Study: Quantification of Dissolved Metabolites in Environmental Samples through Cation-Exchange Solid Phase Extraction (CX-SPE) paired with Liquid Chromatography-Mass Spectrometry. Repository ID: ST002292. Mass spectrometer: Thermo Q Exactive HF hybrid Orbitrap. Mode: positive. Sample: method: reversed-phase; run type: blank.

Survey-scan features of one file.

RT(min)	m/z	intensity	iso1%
7.25	456.148	8.9e5	28
7.25	235.097	6.4e5	15
7.25	421.111	8.8e5	25
7.25	215.107	8.6e5	15
7.30	187.075	3.1e6	12
7.33	257.027	6.9e5	13
7.33	181.122	9.5e5	10
7.38	251.070	7.0e5	15
7.38	269.081	6.1e5	14
7.39	245.117	7.5e5	16
7.39	189.091	9.5e5	13
7.41	223.115	5.6e5	13
7.45	219.102	1.6e6	13
7.48	249.112	1.9e6	13
7.48	231.077	6.1e5	13
7.49	149.023	7.0e5	8
7.50	181.122	5.9e5	10
7.51	196.170	2.7e7	13
7.54	123.049	1.1e6	-
7.54	158.154	5.5e5	8
7.55	219.102	1.2e6	14
7.55	336.196	1.2e6	23
7.55	261.149	1.0e6	15
7.55	177.091	2.0e6	11
7.59	224.201	1.0e6	14
7.59	253.086	1.3e6	15
7.61	225.094	7.4e5	13
7.65	198.185	1.1e6	11
7.70	189.060	1.5e6	-
7.72	188.062	2.9e7	-
7.72	274.090	2.5e7	25
7.72	208.575	7.0e6	-
7.72	196.048	3.7e6	15
7.72	319.054	3.0e6	13
7.72	266.101	1.7e6	27
7.72	380.095	1.4e6	16
7.72	231.116	1.2e6	11
7.72	176.554	9.2e5	-
7.72	370.067	6.6e5	-
7.72	276.086	6.6e5	23
7.72	214.089	2.0e8	11
7.72	118.065	3.4e7	9
7.72	360.118	1.1e7	36
7.72	446.146	1.1e7	44
7.72	158.027	9.5e6	7
7.72	141.000	5.9e6	6
7.72	339.604	5.9e6	31
7.72	95.050	4.1e6	6
7.72	339.069	4.0e6	13
7.72	282.076	2.5e6	28
7.72	275.088	2.3e6	30
7.72	253.576	2.2e6	24
7.72	167.548	1.6e6	17
7.72	215.090	1.4e6	-
7.72	361.115	1.3e6	35
7.72	511.125	1.2e6	23
7.72	352.129	1.0e6	42
7.72	438.157	9.5e5	63
7.72	368.104	9.2e5	33
7.72	659.228	7.4e5	68
7.72	236.072	7.2e5	-
7.72	293.999	7.1e5	-
7.72	340.602	7.1e5	30
7.72	215.087	6.1e5	-
7.73	552.687	4.6e6	62
7.73	447.143	1.4e6	59
7.73	294.603	9.1e5	23
7.73	262.582	8.7e5	24
7.73	542.123	5.4e5	27
7.73	278.027	3.9e6	11
7.73	197.067	8.4e5	20
7.73	190.058	6.6e5	-
7.73	361.121	5.4e5	-
7.74	188.563	5.1e6	-
7.74	180.073	2.2e6	12
7.74	209.077	1.4e6	-
7.75	440.153	1.2e6	28
7.75	405.116	6.1e5	34
7.76	219.102	7.6e5	12
7.77	227.070	6.4e5	13
7.78	177.091	7.1e5	11
7.79	317.139	6.8e5	16
7.80	225.094	5.8e5	-
7.82	276.015	1.1e6	16
7.84	219.138	4.2e6	15
7.89	179.107	6.9e5	11
7.90	255.159	1.1e6	15
7.92	283.097	7.7e5	18
7.93	225.094	1.7e6	12
7.93	193.564	9.4e5	16
7.96	226.180	1.0e6	14
7.96	244.191	9.0e5	14
7.96	206.154	1.2e7	14
7.98	247.165	5.6e5	12
8.00	177.055	7.0e5	-
8.01	149.023	1.8e6	7
8.14	233.117	1.1e6	14
8.22	239.107	6.2e5	15
8.25	225.196	7.0e6	14
8.27	182.136	6.5e5	-
